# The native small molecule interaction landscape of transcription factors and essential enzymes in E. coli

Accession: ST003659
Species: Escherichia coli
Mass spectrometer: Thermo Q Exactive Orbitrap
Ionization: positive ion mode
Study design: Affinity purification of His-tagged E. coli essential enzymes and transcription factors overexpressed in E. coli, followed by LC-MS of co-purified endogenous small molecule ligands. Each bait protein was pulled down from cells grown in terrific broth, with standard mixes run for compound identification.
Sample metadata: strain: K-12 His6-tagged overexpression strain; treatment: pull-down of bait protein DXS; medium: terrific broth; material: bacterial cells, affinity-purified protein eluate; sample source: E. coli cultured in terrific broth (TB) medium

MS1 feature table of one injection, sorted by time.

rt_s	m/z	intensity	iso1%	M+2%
47	235.336	4.1e4	-	-
47	193.050	3.9e4	-	-
47	415.131	2.2e4	-	-
48	258.223	4.0e4	-	-
48	443.973	3.6e4	-	-
51	162.906	5.6e4	-	-
52	250.890	8.5e4	-	-
52	235.333	7.2e4	-	-
70	234.821	1.0e5	-	-
72	449.983	7.7e4	-	-
74	356.855	7.6e4	-	-
75	802.814	1.1e5	-	-
75	144.138	1.0e5	-	-
77	560.015	1.1e5	-	-
77	120.940	1.1e5	-	-
80	265.365	8.5e4	-	-
80	159.149	6.8e4	-	-
83	392.050	1.0e5	-	-
84	224.086	7.3e4	-	-
84	118.259	5.4e4	-	-
85	108.081	8.7e4	-	-
86	1391.372	7.0e4	-	-
87	877.816	6.0e4	-	-
87	288.064	5.0e4	-	-
89	371.046	9.2e4	-	-
89	120.123	7.9e4	-	-
90	363.183	8.0e4	-	-
90	531.148	7.8e4	-	-
90	185.888	5.8e4	-	-
91	160.133	8.5e4	-	-
91	341.995	8.0e4	-	-
91	575.111	5.9e4	-	-
92	302.004	7.4e4	-	-
93	260.063	6.3e4	-	-
93	112.073	4.3e4	-	-
95	353.207	6.9e4	-	-
96	202.216	7.0e4	-	-
96	282.044	5.2e4	-	-
97	258.216	7.5e4	-	-
97	117.986	4.2e4	-	-
98	760.792	6.1e4	-	-
100	248.930	3.9e4	-	-
101	151.130	3.2e4	-	-
103	204.251	5.8e4	-	-
103	526.830	3.4e4	-	-
105	128.915	3.7e4	-	-
105	950.737	3.3e4	-	-
106	220.894	6.2e4	-	-
106	115.964	4.9e4	-	-
106	564.964	3.4e4	-	-
107	222.086	6.8e4	-	-
107	392.830	3.6e4	-	-
108	877.817	4.2e4	-	-
111	670.801	5.9e4	-	-
111	780.708	3.7e4	-	-
112	502.811	8.5e4	-	-
112	120.138	7.3e4	-	-
112	586.820	4.4e4	-	-
112	648.820	4.3e4	-	-
112	630.783	3.8e4	-	-
112	732.801	3.1e4	-	-
113	262.042	7.6e4	-	-
113	674.746	6.2e4	-	-
115	568.783	8.8e4	-	-
115	292.882	8.3e4	-	-
115	502.837	7.6e4	-	-
115	524.819	6.7e4	-	-
115	268.901	5.6e4	-	-
115	228.909	5.1e4	-	-
115	240.854	4.7e4	-	-
115	714.766	3.7e4	-	-
115	180.902	3.3e4	-	-
116	330.875	7.4e4	-	-
116	451.988	7.1e4	-	-
117	252.889	8.6e4	-	-
117	440.837	8.3e4	-	-
117	396.873	7.9e4	-	-
117	412.821	7.6e4	-	-
117	546.801	5.7e4	-	-
117	564.838	5.5e4	-	-
117	221.892	5.5e4	-	-
117	473.970	4.9e4	-	-
119	372.829	8.7e4	-	-
119	186.917	7.9e4	-	-
119	326.858	6.5e4	-	-
119	480.855	6.4e4	-	-
119	542.856	5.8e4	-	-
119	407.998	4.6e4	-	-
119	608.801	4.4e4	-	-
119	139.988	4.3e4	-	-
119	498.794	3.4e4	-	-
120	117.986	3.2e4	-	-
121	162.899	8.5e4	-	-
121	200.862	7.4e4	-	-
121	327.855	4.5e4	-	-
121	158.986	4.2e4	-	-
122	350.847	5.1e4	-	-
122	478.793	4.9e4	-	-
122	146.931	2.9e4	-	-
124	368.006	8.8e4	-	-
